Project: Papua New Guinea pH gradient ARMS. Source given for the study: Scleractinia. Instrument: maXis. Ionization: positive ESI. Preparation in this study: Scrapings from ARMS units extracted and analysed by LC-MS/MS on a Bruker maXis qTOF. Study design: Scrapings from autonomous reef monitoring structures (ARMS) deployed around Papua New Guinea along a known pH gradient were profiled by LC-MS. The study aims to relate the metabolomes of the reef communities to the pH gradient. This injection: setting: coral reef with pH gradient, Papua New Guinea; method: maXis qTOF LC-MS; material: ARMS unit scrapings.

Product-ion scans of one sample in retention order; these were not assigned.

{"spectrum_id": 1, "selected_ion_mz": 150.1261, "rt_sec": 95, "peak_mz": [103.0675, 116.9344, 120.0809, 122.0178, 125.9800, 133.0915, 134.0957, 135.1045, 136.1075, 137.1156, 143.9839, 148.1109], "rel": [5.3, 21.4, 18.9, 9.2, 9.5, 7.5, 85.9, 100.0, 18.0, 9.7, 12.1, 12.6]}

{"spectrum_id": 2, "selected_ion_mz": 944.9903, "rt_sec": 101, "peak_mz": [158.9619, 702.2689, 730.0309, 779.4052, 782.7646, 850.6809, 922.0082, 944.9958], "rel": [76.6, 73.5, 53.1, 82.8, 36.0, 82.8, 53.1, 100.0]}

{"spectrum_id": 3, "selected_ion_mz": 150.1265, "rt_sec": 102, "peak_mz": [106.0649, 106.9645, 118.0648, 120.0815, 122.0002, 122.0199, 122.0969, 129.0203, 134.0944, 134.9391, 135.1036, 135.8933, 136.1059, 142.9494], "rel": [11.2, 11.7, 10.2, 21.5, 8.3, 12.2, 12.9, 5.4, 70.5, 13.9, 100.0, 6.8, 15.6, 11.7]}

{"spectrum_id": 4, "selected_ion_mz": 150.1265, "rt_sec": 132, "peak_mz": [116.9324, 119.0704, 120.0802, 122.0113, 127.0636, 134.0968, 134.9555, 135.1030, 136.1108, 150.1283], "rel": [16.0, 9.5, 25.8, 12.4, 20.1, 29.4, 5.4, 100.0, 8.8, 26.8]}

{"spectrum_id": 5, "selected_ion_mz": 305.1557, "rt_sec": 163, "peak_mz": [93.9794, 132.0032, 145.0989, 154.9999, 159.1151, 165.0206, 178.8776, 184.0651, 204.9636, 212.9144, 217.0727, 218.8974, 222.8815, 227.8860, 234.9398, 252.9497, 254.1317, 257.0940, 260.9343, 262.9603, 266.9676, 305.1580], "rel": [14.7, 8.7, 10.4, 11.1, 10.6, 15.1, 7.8, 14.0, 20.8, 8.7, 15.4, 11.8, 10.2, 12.5, 15.6, 10.4, 11.8, 11.6, 11.6, 8.0, 13.5, 100.0]}

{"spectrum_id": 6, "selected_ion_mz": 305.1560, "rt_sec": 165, "peak_mz": [125.0859, 145.0127, 164.0684, 165.8961, 175.1154, 181.0509, 197.0943, 199.0268, 201.0280, 210.0782, 216.9174, 220.8776, 221.0256, 222.0297, 226.1020, 239.0268, 244.9335, 259.9067, 261.9319, 271.9070, 300.8308, 305.1584], "rel": [14.5, 14.8, 13.1, 16.8, 15.1, 15.1, 11.5, 12.3, 17.3, 17.3, 9.8, 19.6, 15.9, 17.0, 10.6, 13.7, 10.1, 19.3, 10.9, 12.3, 12.0, 100.0]}

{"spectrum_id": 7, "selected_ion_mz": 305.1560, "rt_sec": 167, "peak_mz": [110.0692, 114.1027, 126.0249, 136.9747, 142.0914, 156.0799, 168.9762, 173.1382, 177.0381, 189.0424, 199.0046, 206.8716, 213.1327, 218.9213, 227.8774, 247.0815, 262.9285, 271.0253, 276.8290, 286.9261, 288.8914, 305.1565], "rel": [12.9, 6.1, 6.5, 6.9, 6.8, 6.4, 6.5, 6.2, 5.6, 6.0, 7.3, 6.4, 7.1, 6.9, 8.5, 8.4, 6.3, 6.3, 6.8, 6.7, 6.0, 100.0]}

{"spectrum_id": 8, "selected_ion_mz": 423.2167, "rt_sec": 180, "peak_mz": [114.0943, 136.0607, 145.0657, 167.0442, 179.1150, 182.0729, 183.0598, 197.9169, 201.0058, 215.1451, 216.9089, 224.0392, 229.1108, 229.1560, 249.0154, 277.1205, 282.9419, 338.1233, 349.0794, 361.9991, 365.0613, 403.0052], "rel": [98.6, 64.0, 84.0, 64.0, 76.0, 66.6, 77.3, 66.6, 78.6, 69.3, 65.3, 70.6, 70.6, 81.3, 64.0, 70.6, 65.3, 84.0, 85.3, 70.6, 81.3, 100.0]}

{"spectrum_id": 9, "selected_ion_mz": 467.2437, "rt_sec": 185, "peak_mz": [124.0732, 138.0807, 158.0953, 159.0727, 162.9134, 186.0933, 209.9861, 214.9116, 228.1087, 231.9057, 291.9063, 307.1412, 320.1799, 321.0708, 343.1037, 348.8748, 361.1211, 366.1457, 375.6855, 385.3793, 390.8920, 467.2484], "rel": [18.5, 15.5, 17.5, 17.5, 16.8, 15.5, 16.2, 16.8, 15.8, 20.5, 15.5, 16.2, 24.8, 17.5, 15.5, 19.1, 17.2, 16.8, 17.2, 18.2, 17.5, 100.0]}

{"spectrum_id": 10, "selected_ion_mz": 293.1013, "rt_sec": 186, "peak_mz": [181.0764, 195.0879, 205.0735, 206.0662, 209.0699, 209.0960, 220.0865, 221.0923, 222.1035, 223.0855, 234.0643, 248.0801, 248.1032, 250.0980, 251.0674, 252.0741, 265.0789, 265.1113, 266.0941, 276.0785, 277.0724, 293.1024], "rel": [27.0, 33.1, 16.8, 17.5, 24.8, 12.1, 15.6, 26.0, 56.1, 17.5, 16.5, 26.4, 19.7, 25.1, 29.5, 50.3, 11.6, 11.8, 23.0, 13.2, 32.4, 100.0]}

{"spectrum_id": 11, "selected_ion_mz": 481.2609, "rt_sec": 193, "peak_mz": [120.0780, 136.0768, 173.1301, 223.0838, 229.1196, 254.9034, 272.0712, 290.8665, 297.0596, 298.1445, 313.2026, 323.1350, 365.8674, 367.8191, 372.1870, 375.0875, 410.2645, 417.8209, 417.9552, 441.1422, 465.2084, 481.2630], "rel": [4.1, 5.2, 4.4, 4.9, 4.9, 5.7, 4.6, 4.4, 4.6, 4.3, 4.6, 4.4, 4.4, 4.4, 4.3, 4.5, 5.1, 4.6, 4.9, 5.1, 4.9, 100.0]}

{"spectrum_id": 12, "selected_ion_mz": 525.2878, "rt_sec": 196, "peak_mz": [107.9713, 154.8735, 185.0789, 186.1200, 286.0330, 320.9666, 332.8333, 350.8619, 351.9624, 380.1881, 384.0902, 410.0221, 430.2579, 431.2534, 435.1346, 454.1693, 461.9768, 484.1988, 485.1452, 511.1584, 522.1786, 525.2888], "rel": [8.4, 8.3, 6.7, 8.7, 7.5, 8.3, 6.3, 9.3, 7.9, 6.9, 7.2, 6.9, 7.7, 6.7, 7.2, 6.9, 6.7, 7.3, 7.8, 8.5, 9.4, 100.0]}

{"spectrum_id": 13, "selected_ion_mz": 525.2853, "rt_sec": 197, "peak_mz": [156.0845, 175.1258, 228.1323, 237.1105, 252.1020, 267.0227, 281.1564, 298.1785, 319.9193, 358.9225, 366.1145, 368.9722, 377.8596, 378.9552, 381.9092, 402.9763, 442.1580, 458.8467, 465.3538, 467.2576, 471.2583, 525.2877], "rel": [9.9, 9.7, 9.5, 10.1, 11.9, 9.5, 11.1, 11.7, 11.9, 14.1, 10.7, 11.9, 9.7, 10.7, 10.1, 10.7, 9.9, 10.3, 10.1, 11.1, 12.3, 100.0]}

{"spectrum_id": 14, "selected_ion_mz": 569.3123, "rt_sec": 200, "peak_mz": [120.0801, 166.0910, 168.9320, 195.1100, 205.1090, 213.1614, 215.1389, 225.1185, 242.1105, 284.0171, 301.1208, 375.1915, 407.0097, 409.1203, 438.2292, 504.2718, 507.8399, 524.8248, 536.0774, 542.0936, 553.2761, 569.3173], "rel": [9.7, 8.6, 9.4, 8.1, 12.1, 7.2, 11.4, 12.3, 7.2, 8.6, 8.6, 8.1, 7.7, 11.6, 11.9, 10.6, 9.0, 7.7, 7.9, 9.9, 10.3, 100.0]}

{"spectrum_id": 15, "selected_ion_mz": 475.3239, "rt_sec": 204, "peak_mz": [127.0816, 139.0341, 141.1045, 168.0797, 203.0112, 213.0716, 214.9173, 236.1344, 252.0393, 255.9628, 257.1199, 277.1038, 328.1847, 334.1169, 355.0089, 359.3796, 380.1889, 401.8512, 417.8497, 438.0797, 473.3309, 475.3277], "rel": [13.1, 12.0, 15.9, 9.0, 10.7, 9.7, 9.0, 10.5, 9.9, 9.4, 13.5, 11.2, 13.3, 14.8, 13.5, 11.8, 10.7, 9.7, 12.9, 12.2, 9.0, 100.0]}

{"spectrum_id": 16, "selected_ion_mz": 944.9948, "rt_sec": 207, "peak_mz": [123.9424, 227.1059, 333.1463, 521.0252, 601.8304, 706.9773, 743.7598, 768.9468, 769.7527, 815.9962, 827.5144, 849.8877, 852.1461, 920.3732, 938.8250, 944.9989], "rel": [85.7, 57.2, 55.5, 63.5, 95.2, 61.9, 41.3, 30.2, 28.6, 68.3, 44.5, 28.6, 100.0, 58.7, 25.4, 90.5]}

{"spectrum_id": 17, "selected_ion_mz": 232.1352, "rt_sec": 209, "peak_mz": [91.0547, 93.0697, 94.0720, 99.0803, 105.9647, 107.0864, 109.1048, 113.0412, 114.0495, 115.0575, 121.1038, 127.0577, 128.9911, 130.0669, 135.0780, 135.1162, 136.1255, 138.1291, 169.1044, 170.1059, 216.9262, 221.0611], "rel": [63.2, 45.9, 17.0, 16.4, 16.1, 52.4, 26.9, 85.8, 17.3, 44.5, 17.0, 100.0, 17.8, 47.3, 17.3, 79.1, 30.3, 17.0, 58.1, 21.8, 17.8, 16.4]}

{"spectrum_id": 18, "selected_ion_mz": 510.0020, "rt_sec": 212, "peak_mz": [178.0004, 182.0833, 193.1246, 232.1387, 295.1553, 312.0795, 312.1080, 351.1045, 385.9493, 394.0969, 402.0581, 422.3892, 435.1059, 442.1891, 461.8317, 465.5472, 477.1425, 478.1420, 490.6977, 494.1566, 495.1589, 504.2090], "rel": [9.1, 12.9, 8.4, 9.7, 9.2, 8.6, 8.7, 11.1, 8.9, 9.9, 9.2, 8.6, 11.1, 10.6, 9.1, 10.1, 9.4, 12.3, 8.4, 100.0, 38.8, 8.7]}

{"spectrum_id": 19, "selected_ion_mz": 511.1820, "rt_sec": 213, "peak_mz": [152.0558, 152.1049, 211.0861, 226.1499, 229.0834, 276.0742, 285.0746, 305.1089, 309.8900, 320.9919, 327.9321, 332.8881, 360.0927, 361.1130, 387.8677, 417.3165, 424.0927, 444.1168, 462.1337, 494.1584, 495.1555, 496.1561], "rel": [8.5, 7.0, 6.6, 9.1, 6.8, 6.3, 7.2, 8.3, 6.3, 7.6, 6.5, 6.4, 6.4, 7.2, 7.0, 9.2, 6.8, 8.6, 11.4, 100.0, 30.5, 9.0]}

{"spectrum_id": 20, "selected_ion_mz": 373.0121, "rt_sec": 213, "peak_mz": [101.0631, 147.0183, 194.9932, 207.0328, 208.0647, 221.0910, 222.0950, 251.0698, 252.0706, 252.1212, 260.0639, 264.0833, 264.1013, 265.0860, 275.0934, 291.0870, 292.0952, 293.0927, 329.9999, 330.9813, 371.0135, 373.0119], "rel": [5.1, 5.5, 5.4, 5.1, 5.7, 13.0, 5.0, 54.5, 11.7, 5.5, 5.2, 5.4, 10.3, 8.8, 11.3, 37.7, 24.9, 11.6, 5.1, 6.1, 44.5, 100.0]}

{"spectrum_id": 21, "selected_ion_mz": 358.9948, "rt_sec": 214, "peak_mz": [65.9827, 97.0682, 138.9215, 180.0612, 207.0744, 209.0930, 245.0272, 250.0610, 251.0676, 252.0752, 253.0735, 265.1047, 277.0705, 278.0787, 279.0812, 280.0809, 281.9583, 311.9748, 315.9900, 321.9611, 356.9921, 358.9947], "rel": [4.2, 4.5, 4.3, 4.5, 4.4, 4.0, 5.0, 9.2, 53.0, 11.7, 4.1, 4.8, 74.3, 100.0, 25.0, 7.4, 4.4, 4.2, 7.4, 5.2, 6.7, 6.8]}

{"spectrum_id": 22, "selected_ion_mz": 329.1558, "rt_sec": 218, "peak_mz": [101.0052, 101.9494, 136.8930, 137.0537, 151.9750, 160.0808, 170.9533, 189.0233, 191.9182, 198.9043, 210.0641, 234.9341, 242.9508, 243.1242, 246.9063, 250.0654, 253.1401, 261.1310, 299.9896, 314.0453, 321.9201, 329.1580], "rel": [7.7, 7.8, 6.8, 12.3, 6.2, 8.6, 7.7, 5.5, 8.6, 5.9, 7.1, 6.4, 8.9, 21.8, 5.6, 5.6, 5.4, 6.5, 5.4, 8.1, 7.7, 100.0]}

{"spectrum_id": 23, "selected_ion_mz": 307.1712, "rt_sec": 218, "peak_mz": [101.9535, 113.0169, 113.0581, 114.0645, 127.0323, 135.0551, 136.0189, 149.0355, 149.0719, 150.8877, 154.9408, 160.1362, 164.9186, 172.0297, 192.0561, 214.8649, 222.1131, 222.1872, 224.9129, 236.0458, 288.1984, 305.1545], "rel": [8.3, 9.1, 100.0, 31.6, 13.4, 14.0, 9.3, 13.0, 10.8, 9.3, 11.0, 10.2, 10.4, 8.5, 10.4, 12.3, 9.3, 11.9, 13.0, 8.5, 13.0, 11.3]}

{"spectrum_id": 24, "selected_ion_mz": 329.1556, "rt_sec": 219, "peak_mz": [97.0975, 109.0723, 152.0779, 158.0576, 170.9583, 201.1297, 209.0497, 211.0717, 213.0598, 213.9875, 227.0607, 231.8994, 243.1225, 248.8895, 257.1070, 262.9283, 263.9231, 268.9028, 271.0349, 285.1822, 301.0208, 329.1566], "rel": [13.8, 14.3, 11.5, 11.3, 13.5, 12.8, 12.5, 12.8, 10.3, 12.3, 10.3, 11.3, 17.8, 17.8, 15.3, 13.3, 12.3, 14.0, 14.3, 13.0, 10.5, 100.0]}

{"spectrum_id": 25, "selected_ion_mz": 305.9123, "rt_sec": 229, "peak_mz": [121.1029, 123.0400, 155.0868, 156.9786, 163.1317, 167.0928, 169.1029, 171.0234, 171.0989, 187.9466, 209.9139, 217.0377, 222.0476, 228.9660, 234.9339, 239.9447, 248.9115, 260.0480, 260.1154, 288.8640, 302.0749, 303.7340], "rel": [71.7, 92.5, 79.1, 94.0, 74.6, 67.1, 71.7, 85.0, 71.7, 82.0, 68.6, 100.0, 68.6, 82.0, 62.6, 65.6, 70.2, 77.6, 77.6, 91.1, 73.1, 83.5]}

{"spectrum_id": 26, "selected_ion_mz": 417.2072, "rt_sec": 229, "peak_mz": [105.9197, 130.0443, 138.0924, 141.0643, 151.0099, 159.0902, 184.9792, 208.1416, 219.9295, 222.9027, 250.9725, 257.1710, 285.1421, 305.1057, 308.7842, 311.9608, 313.1958, 331.1691, 357.0706, 357.2135, 415.4651, 417.2094], "rel": [4.2, 5.3, 6.2, 4.9, 4.3, 7.4, 7.1, 5.9, 4.3, 4.7, 4.6, 5.9, 5.6, 5.4, 6.0, 5.8, 7.4, 16.8, 5.8, 4.4, 5.1, 100.0]}

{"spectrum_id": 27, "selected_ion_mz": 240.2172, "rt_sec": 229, "peak_mz": [98.0983, 100.1151, 101.9515, 109.0724, 109.0952, 112.1111, 124.0798, 127.0979, 137.1329, 144.0654, 144.1371, 147.0547, 154.1589, 154.9878, 168.1726, 177.1520, 178.9604, 183.1446, 185.1524, 187.1182, 195.1058, 216.2089], "rel": [14.9, 19.1, 18.3, 16.0, 15.7, 15.7, 15.4, 100.0, 17.7, 22.6, 14.6, 22.9, 14.3, 16.0, 30.3, 16.0, 16.0, 41.4, 14.6, 17.1, 19.1, 19.4]}

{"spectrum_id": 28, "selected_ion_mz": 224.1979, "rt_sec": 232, "peak_mz": [101.9507, 106.9811, 107.0985, 110.1139, 117.9784, 120.0474, 130.0102, 130.0465, 137.9590, 141.1019, 154.9406, 160.9909, 167.1700, 181.0188, 196.9406, 201.1848, 208.2017, 209.2010, 210.1858, 215.1936, 222.1867, 224.2000], "rel": [29.7, 12.0, 11.1, 9.0, 9.0, 11.1, 10.7, 13.3, 11.4, 9.0, 12.5, 10.2, 9.4, 10.7, 12.4, 9.8, 24.2, 13.3, 27.1, 23.8, 9.6, 100.0]}

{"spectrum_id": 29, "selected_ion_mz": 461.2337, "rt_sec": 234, "peak_mz": [169.0924, 175.0522, 175.9486, 177.0273, 201.0506, 206.9515, 238.1814, 253.1302, 255.1512, 260.8862, 264.9586, 288.9146, 300.9102, 308.0499, 325.1808, 354.0455, 415.1564, 428.1680, 441.0626, 445.3907, 456.9095, 461.2349], "rel": [17.1, 13.6, 12.6, 12.2, 16.6, 14.3, 17.1, 12.4, 10.3, 12.2, 13.1, 11.9, 16.6, 16.4, 10.5, 15.0, 14.3, 12.2, 11.9, 10.3, 13.4, 100.0]}

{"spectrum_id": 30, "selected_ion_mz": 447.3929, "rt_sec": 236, "peak_mz": [138.0901, 139.0061, 181.0967, 220.1658, 222.1754, 223.1792, 248.9149, 256.8553, 258.1710, 260.1221, 273.1592, 288.9490, 292.1105, 300.9486, 324.0304, 344.8867, 351.4147, 359.1836, 371.8803, 403.2330, 409.2337, 447.3956], "rel": [11.0, 15.5, 14.2, 12.8, 10.1, 13.7, 9.9, 10.6, 11.7, 11.5, 11.0, 13.7, 9.2, 11.0, 9.7, 13.0, 14.6, 9.7, 9.4, 9.7, 9.2, 100.0]}

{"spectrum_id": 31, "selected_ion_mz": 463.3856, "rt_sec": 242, "peak_mz": [181.0592, 222.1872, 224.2001, 226.1772, 236.2048, 238.1818, 239.0795, 268.0976, 274.9160, 307.1498, 334.8049, 342.0172, 378.6501, 399.8471, 427.3618, 445.1478, 445.3807, 445.4502, 446.3848, 461.2385, 461.4154, 463.3914], "rel": [5.6, 5.8, 5.5, 4.9, 5.4, 9.5, 5.5, 8.2, 5.8, 7.2, 6.6, 5.1, 7.7, 6.2, 6.7, 5.5, 26.3, 5.8, 9.2, 11.4, 6.2, 100.0]}

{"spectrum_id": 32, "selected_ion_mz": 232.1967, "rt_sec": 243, "peak_mz": [96.0846, 112.1132, 119.1161, 121.1034, 126.0919, 126.1232, 150.0161, 160.1387, 175.1366, 194.1886, 195.1791, 196.1705, 206.1890, 208.2029, 209.1942, 210.1856, 210.2371, 211.1884, 211.8120, 212.1691, 223.1906, 224.1944], "rel": [5.0, 2.8, 3.4, 2.7, 3.1, 2.9, 4.6, 2.7, 2.8, 5.1, 10.8, 9.7, 3.6, 5.5, 100.0, 8.3, 2.7, 2.7, 3.7, 2.7, 35.1, 8.4]}

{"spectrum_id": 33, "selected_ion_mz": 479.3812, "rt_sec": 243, "peak_mz": [96.0806, 111.0076, 210.1851, 221.1150, 223.1761, 224.2030, 245.1207, 257.8991, 277.1501, 292.8319, 325.1094, 341.0681, 432.3626, 443.1972, 443.3619, 444.3606, 449.8839, 461.3773, 462.3802, 467.9384, 476.6620, 479.3823], "rel": [5.9, 5.7, 5.5, 5.6, 5.4, 5.4, 6.2, 6.6, 8.8, 6.2, 6.4, 6.1, 5.3, 5.4, 21.4, 10.0, 6.4, 33.1, 18.8, 6.1, 7.3, 100.0]}

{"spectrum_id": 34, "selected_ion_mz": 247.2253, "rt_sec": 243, "peak_mz": [98.0965, 112.1153, 114.1261, 117.9958, 127.0986, 128.1435, 139.0717, 160.9910, 170.1865, 173.0046, 174.9971, 175.1419, 180.1711, 181.0859, 183.1475, 184.1518, 185.0983, 189.1382, 197.1615, 198.9652, 212.0676, 245.2017], "rel": [12.9, 14.3, 12.2, 14.5, 100.0, 20.4, 12.2, 12.0, 16.6, 15.2, 14.5, 15.9, 14.1, 13.8, 42.2, 13.4, 15.4, 11.6, 29.9, 13.1, 12.7, 15.0]}

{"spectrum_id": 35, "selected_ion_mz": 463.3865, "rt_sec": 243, "peak_mz": [95.0611, 115.0378, 200.0137, 212.9757, 227.9223, 237.1187, 237.2366, 238.1755, 238.2216, 275.0536, 288.9285, 291.1930, 321.9021, 331.9232, 341.1967, 408.2838, 427.3534, 445.2904, 461.2300, 461.3705, 461.4075, 463.3896], "rel": [10.2, 9.4, 13.3, 11.8, 10.2, 13.0, 14.9, 10.8, 12.7, 13.0, 12.7, 10.2, 13.0, 11.4, 19.9, 9.6, 13.9, 10.8, 9.6, 9.4, 15.3, 100.0]}

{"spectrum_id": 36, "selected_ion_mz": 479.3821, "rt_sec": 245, "peak_mz": [116.0711, 120.0802, 175.1076, 208.2104, 235.1389, 249.0749, 270.9596, 282.8982, 310.8895, 324.6537, 327.8458, 333.1716, 342.1937, 345.1135, 346.6849, 359.2512, 444.3627, 461.3696, 462.3784, 477.4001, 477.4835, 479.3827], "rel": [13.0, 10.0, 12.8, 12.6, 13.3, 12.3, 13.3, 10.5, 13.0, 11.6, 12.6, 11.4, 10.2, 17.0, 11.6, 11.6, 13.0, 27.7, 11.2, 10.5, 10.2, 100.0]}

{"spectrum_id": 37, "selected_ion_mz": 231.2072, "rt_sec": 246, "peak_mz": [88.9967, 95.0863, 96.0806, 107.0862, 124.1131, 126.1076, 126.1255, 132.1223, 135.1200, 145.1351, 163.0378, 184.1626, 208.1845, 208.1945, 209.0499, 209.1997, 210.1825, 213.0367, 216.1767, 223.1924, 224.2024, 231.2073], "rel": [6.5, 5.9, 6.4, 6.2, 6.7, 6.7, 7.4, 6.2, 6.1, 7.2, 7.3, 6.4, 6.7, 6.9, 6.3, 8.4, 17.2, 6.6, 8.4, 22.2, 9.5, 100.0]}

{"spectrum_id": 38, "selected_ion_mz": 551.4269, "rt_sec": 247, "peak_mz": [94.1109, 107.9634, 195.0770, 201.1019, 204.0193, 227.0971, 288.9390, 303.1867, 367.2741, 373.6750, 374.0252, 431.2961, 439.9567, 443.3528, 466.8762, 509.4202, 510.4269, 520.7715, 537.2450, 545.7848, 545.8964, 551.4266], "rel": [12.2, 19.4, 8.9, 8.6, 8.0, 8.0, 9.4, 8.4, 10.8, 9.6, 8.6, 8.0, 8.6, 19.4, 10.1, 27.8, 33.7, 8.2, 9.6, 9.1, 9.6, 100.0]}

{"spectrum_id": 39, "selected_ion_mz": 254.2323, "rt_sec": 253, "peak_mz": [92.0801, 98.0975, 99.9886, 100.0779, 118.0004, 125.0285, 127.0991, 128.1024, 140.9960, 142.0187, 142.1589, 147.0091, 154.1642, 156.1692, 163.1601, 167.1010, 183.1479, 184.1535, 188.0344, 191.1776, 194.9272, 214.9525], "rel": [17.8, 46.7, 37.4, 28.4, 12.7, 13.9, 100.0, 12.7, 15.6, 13.9, 12.7, 13.0, 17.1, 13.7, 13.2, 14.2, 50.1, 14.9, 13.0, 15.2, 16.1, 14.2]}

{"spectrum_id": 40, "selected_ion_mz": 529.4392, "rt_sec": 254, "peak_mz": [170.0621, 175.0317, 188.0863, 189.1249, 198.0740, 238.0839, 240.0132, 266.1432, 303.0900, 316.9161, 324.9378, 330.1714, 334.7945, 336.9903, 346.9563, 358.6865, 449.1001, 458.7675, 487.4402, 488.4503, 506.8015, 529.4468], "rel": [12.7, 14.9, 14.7, 11.3, 10.4, 13.1, 10.9, 10.4, 14.5, 11.3, 13.8, 12.4, 10.6, 14.7, 14.9, 12.9, 11.3, 16.7, 43.7, 11.5, 13.1, 100.0]}

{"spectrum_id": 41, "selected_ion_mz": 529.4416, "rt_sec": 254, "peak_mz": [136.0700, 190.0783, 207.0836, 209.1249, 242.0088, 260.1318, 268.1922, 292.9173, 313.0693, 320.1373, 331.8655, 336.0771, 364.8675, 402.2106, 424.1795, 485.3416, 487.4356, 488.4404, 489.4484, 511.3496, 512.3311, 529.4461], "rel": [9.0, 9.4, 7.5, 8.0, 7.2, 7.5, 8.0, 7.5, 9.8, 7.7, 10.6, 8.1, 7.3, 7.8, 9.4, 9.1, 41.8, 15.5, 7.3, 9.3, 9.6, 100.0]}

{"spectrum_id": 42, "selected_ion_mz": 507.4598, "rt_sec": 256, "peak_mz": [100.0812, 182.1935, 197.1586, 212.2049, 220.9299, 245.1268, 281.2586, 282.2547, 343.2103, 351.1308, 352.4373, 365.3461, 369.1829, 380.3239, 381.1944, 381.3290, 410.2121, 411.6725, 422.4117, 443.0001, 447.4429, 507.4604], "rel": [13.2, 44.8, 13.4, 16.5, 13.7, 13.4, 34.4, 13.0, 16.5, 12.7, 16.5, 12.7, 24.8, 35.4, 13.2, 22.2, 19.6, 13.4, 13.4, 14.1, 13.0, 100.0]}

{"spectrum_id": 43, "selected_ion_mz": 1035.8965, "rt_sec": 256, "peak_mz": [134.9994, 291.0906, 315.1393, 329.0540, 411.1760, 465.6549, 484.2914, 511.1328, 521.3656, 528.7487, 529.4427, 530.3882, 530.4521, 531.4363, 579.8685, 623.7075, 739.9811, 743.7973, 770.7740, 944.0034, 1025.8533, 1035.9072], "rel": [14.9, 7.2, 15.1, 10.0, 7.6, 7.0, 10.8, 7.6, 7.0, 9.1, 100.0, 7.0, 30.8, 12.3, 6.6, 10.6, 7.0, 6.8, 8.1, 14.0, 12.7, 11.0]}

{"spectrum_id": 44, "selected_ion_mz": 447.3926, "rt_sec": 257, "peak_mz": [116.0582, 136.0490, 154.9828, 158.0777, 191.0369, 222.1864, 223.1850, 224.2030, 236.1971, 256.9029, 261.1404, 268.0258, 283.0656, 286.1039, 303.1829, 305.0883, 322.1735, 353.0804, 419.3521, 427.1765, 429.3856, 447.3955], "rel": [7.6, 7.6, 10.1, 12.1, 9.6, 8.8, 6.6, 14.8, 12.0, 10.5, 7.9, 8.8, 8.2, 7.9, 6.9, 7.1, 9.9, 7.7, 8.8, 7.4, 13.8, 100.0]}

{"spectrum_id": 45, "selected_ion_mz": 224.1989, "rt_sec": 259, "peak_mz": [97.0643, 97.9722, 101.9505, 114.9589, 118.0953, 119.1183, 121.0680, 123.0843, 125.0594, 127.0637, 150.0332, 161.0290, 162.0508, 163.0251, 166.1297, 180.1792, 201.1863, 208.2030, 210.1851, 215.1907, 222.1872, 224.2003], "rel": [16.7, 16.2, 42.4, 15.6, 16.2, 32.6, 16.7, 15.4, 17.0, 13.0, 16.7, 20.2, 17.0, 14.3, 13.3, 15.1, 16.4, 24.4, 29.2, 48.8, 15.6, 100.0]}

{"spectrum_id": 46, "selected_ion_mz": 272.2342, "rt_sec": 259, "peak_mz": [95.0883, 105.0683, 110.0976, 112.1089, 127.1004, 133.0993, 142.1656, 151.0833, 152.0879, 153.1106, 157.1054, 167.0338, 171.1537, 183.1513, 184.1481, 186.9250, 197.1597, 214.1566, 222.9294, 239.1687, 242.9135, 256.0488], "rel": [15.6, 25.6, 15.1, 15.4, 100.0, 15.4, 15.6, 14.4, 17.3, 15.1, 15.1, 14.9, 14.9, 20.2, 18.5, 14.6, 41.5, 14.6, 17.3, 23.7, 16.3, 14.9]}

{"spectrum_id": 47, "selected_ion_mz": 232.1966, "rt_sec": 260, "peak_mz": [97.0662, 107.0903, 115.0527, 138.1298, 147.0811, 170.0177, 171.9121, 174.0899, 181.1742, 196.1647, 205.1006, 206.1877, 207.0748, 209.1925, 210.1826, 214.1856, 217.1902, 218.9417, 223.1918, 224.1933, 228.9600, 232.1967], "rel": [21.1, 18.1, 25.0, 20.1, 18.1, 17.1, 19.7, 25.0, 23.4, 21.1, 17.8, 18.1, 17.8, 100.0, 48.7, 24.7, 20.4, 21.4, 56.2, 18.4, 18.1, 18.4]}

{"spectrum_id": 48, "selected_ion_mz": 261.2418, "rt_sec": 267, "peak_mz": [91.0530, 92.0785, 93.9893, 96.0806, 98.0979, 106.0959, 107.0889, 127.0749, 127.0984, 132.1064, 154.1120, 156.1733, 171.1485, 183.1445, 184.1546, 197.1651, 198.1681, 198.2165, 202.0879, 210.1794, 210.9609, 246.2219], "rel": [5.9, 12.0, 6.8, 6.7, 17.1, 6.5, 5.9, 7.6, 100.0, 6.2, 6.6, 9.3, 5.9, 21.9, 5.9, 14.9, 6.2, 7.2, 8.2, 6.5, 6.2, 5.6]}

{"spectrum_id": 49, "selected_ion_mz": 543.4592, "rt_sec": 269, "peak_mz": [152.0707, 271.1040, 308.2356, 311.9117, 339.9795, 376.9326, 386.4624, 393.0671, 395.4832, 397.4749, 430.1807, 442.4814, 446.5220, 451.4982, 451.9888, 459.4364, 498.9417, 501.4509, 502.4558, 503.4685, 541.2792, 543.4601], "rel": [6.2, 7.9, 8.0, 6.6, 7.2, 11.2, 6.7, 6.1, 9.9, 7.2, 7.8, 7.1, 6.6, 6.5, 6.7, 6.2, 7.2, 23.8, 18.0, 11.4, 7.6, 100.0]}

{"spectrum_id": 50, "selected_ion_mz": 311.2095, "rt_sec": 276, "peak_mz": [115.9619, 139.0014, 139.0624, 140.1061, 181.0864, 182.1132, 191.1003, 194.0974, 195.0918, 196.1112, 203.1758, 209.0859, 212.1020, 221.1147, 223.0781, 224.1046, 224.1346, 225.1099, 226.9800, 251.0893, 296.2995, 296.9639], "rel": [10.7, 13.1, 9.8, 11.8, 22.0, 9.8, 15.8, 62.4, 14.7, 13.1, 8.9, 8.9, 11.6, 10.0, 12.0, 100.0, 9.1, 11.6, 11.4, 12.2, 8.9, 10.9]}

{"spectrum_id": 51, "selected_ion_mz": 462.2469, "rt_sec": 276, "peak_mz": [121.1029, 136.0839, 146.0573, 181.1530, 197.1337, 238.1903, 239.1949, 244.0191, 249.1882, 296.2921, 319.2726, 342.2979, 343.3029, 349.0869, 362.0786, 364.2805, 365.2905, 382.2214, 382.2952, 389.9366, 402.3408, 427.3578], "rel": [13.6, 12.9, 14.1, 15.4, 13.6, 24.1, 25.8, 14.9, 17.1, 20.1, 14.9, 14.1, 22.8, 14.6, 15.9, 100.0, 30.5, 14.4, 62.8, 14.1, 13.1, 13.9]}

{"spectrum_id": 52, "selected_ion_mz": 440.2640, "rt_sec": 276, "peak_mz": [102.0580, 143.1044, 158.9949, 196.1374, 213.0107, 215.9252, 216.1446, 220.0949, 227.0864, 238.9534, 252.2859, 254.0593, 260.9541, 279.2881, 296.2939, 297.2976, 308.8893, 342.3007, 343.3045, 343.9338, 412.1699, 419.1650], "rel": [5.8, 3.7, 5.1, 4.9, 4.0, 4.3, 5.4, 5.4, 5.7, 5.0, 3.7, 4.0, 3.7, 7.4, 100.0, 14.4, 4.7, 27.7, 8.8, 4.8, 4.9, 4.1]}

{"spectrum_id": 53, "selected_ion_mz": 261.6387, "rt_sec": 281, "peak_mz": [96.0925, 101.0274, 107.0822, 116.9413, 135.1169, 143.0618, 143.0856, 150.0140, 154.0456, 158.0831, 175.1421, 194.9272, 197.1647, 198.0908, 212.1898, 214.1366, 215.0520, 222.1342, 227.1723, 235.1262, 244.1252, 246.9068], "rel": [49.6, 49.6, 49.6, 47.6, 100.0, 57.1, 48.6, 63.8, 49.6, 46.7, 51.5, 66.7, 47.6, 84.8, 57.1, 62.9, 68.6, 48.6, 44.8, 68.6, 58.1, 49.6]}

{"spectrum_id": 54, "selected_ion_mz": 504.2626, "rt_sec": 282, "peak_mz": [112.1113, 149.0576, 159.1132, 166.0710, 210.1423, 267.9319, 279.0591, 291.2171, 313.0908, 323.1287, 391.1997, 416.8098, 461.2903, 467.2079, 478.2764, 486.2557, 487.2553, 489.3053, 495.2552, 502.2241, 502.4650, 504.2678], "rel": [3.4, 3.8, 3.4, 3.1, 3.3, 3.4, 4.0, 2.6, 2.8, 3.4, 3.0, 4.4, 2.5, 3.2, 2.8, 6.5, 5.4, 4.2, 3.0, 3.7, 2.8, 100.0]}

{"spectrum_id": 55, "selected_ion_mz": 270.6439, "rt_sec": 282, "peak_mz": [107.0875, 119.0854, 142.9386, 166.0505, 201.1557, 206.1139, 210.0961, 222.1313, 224.1320, 226.1177, 244.1320, 253.1393], "rel": [65.2, 61.9, 40.0, 33.3, 40.9, 34.3, 36.7, 56.7, 35.7, 56.2, 100.0, 79.1]}

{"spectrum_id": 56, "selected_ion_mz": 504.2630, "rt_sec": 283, "peak_mz": [110.0559, 127.0999, 135.0022, 183.1355, 192.0455, 217.1029, 231.1098, 245.0715, 250.1101, 258.9076, 314.0672, 338.2448, 348.2589, 357.3047, 359.0071, 377.1846, 399.1917, 442.2778, 461.1922, 475.8728, 486.2564, 504.2664], "rel": [9.8, 12.1, 10.8, 10.3, 10.1, 9.8, 9.3, 10.1, 10.4, 9.9, 9.3, 10.9, 9.3, 10.9, 10.3, 9.8, 11.3, 9.9, 11.8, 10.6, 10.9, 100.0]}

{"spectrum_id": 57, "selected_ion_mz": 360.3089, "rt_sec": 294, "peak_mz": [100.0733, 115.0546, 142.0626, 144.9698, 157.0261, 165.0874, 170.0591, 171.0600, 198.0288, 208.0039, 209.0442, 213.1066, 225.0114, 259.0408, 262.0399, 278.8925, 281.0970, 296.2475, 296.2919, 297.2935, 314.3084, 342.2961], "rel": [8.5, 9.7, 9.5, 8.0, 9.5, 9.4, 29.1, 9.7, 9.1, 9.5, 8.6, 8.9, 8.3, 8.2, 9.5, 9.1, 9.1, 9.1, 100.0, 40.1, 13.1, 12.6]}

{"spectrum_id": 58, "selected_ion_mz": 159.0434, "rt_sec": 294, "peak_mz": [95.0825, 97.9938, 100.9892, 101.0972, 101.9635, 115.0552, 115.9661, 116.0516, 124.0156, 126.9695, 129.0455, 142.0641, 144.0392, 144.0774], "rel": [9.2, 29.4, 9.0, 5.5, 12.6, 100.0, 5.7, 12.6, 11.1, 14.7, 10.0, 39.3, 12.1, 5.7]}

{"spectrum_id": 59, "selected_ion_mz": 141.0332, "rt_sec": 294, "peak_mz": [89.0418, 95.0864, 114.0496, 115.0555, 115.9661, 116.0575, 116.9720, 118.9685], "rel": [8.9, 14.5, 14.8, 100.0, 6.1, 12.2, 23.2, 7.4]}

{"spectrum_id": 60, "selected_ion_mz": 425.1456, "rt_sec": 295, "peak_mz": [136.0700, 138.0621, 153.0712, 162.9287, 195.0213, 195.9869, 209.0414, 217.0760, 221.1502, 224.0659, 225.0732, 226.0721, 232.9343, 242.0814, 243.0346, 243.0818, 249.0594, 268.1596, 301.0695, 325.2098, 341.2448, 390.2157], "rel": [11.4, 11.8, 11.2, 14.6, 11.8, 10.5, 11.8, 11.8, 11.6, 100.0, 37.5, 11.2, 13.0, 15.0, 11.8, 15.2, 10.5, 11.0, 10.7, 11.2, 13.4, 11.2]}
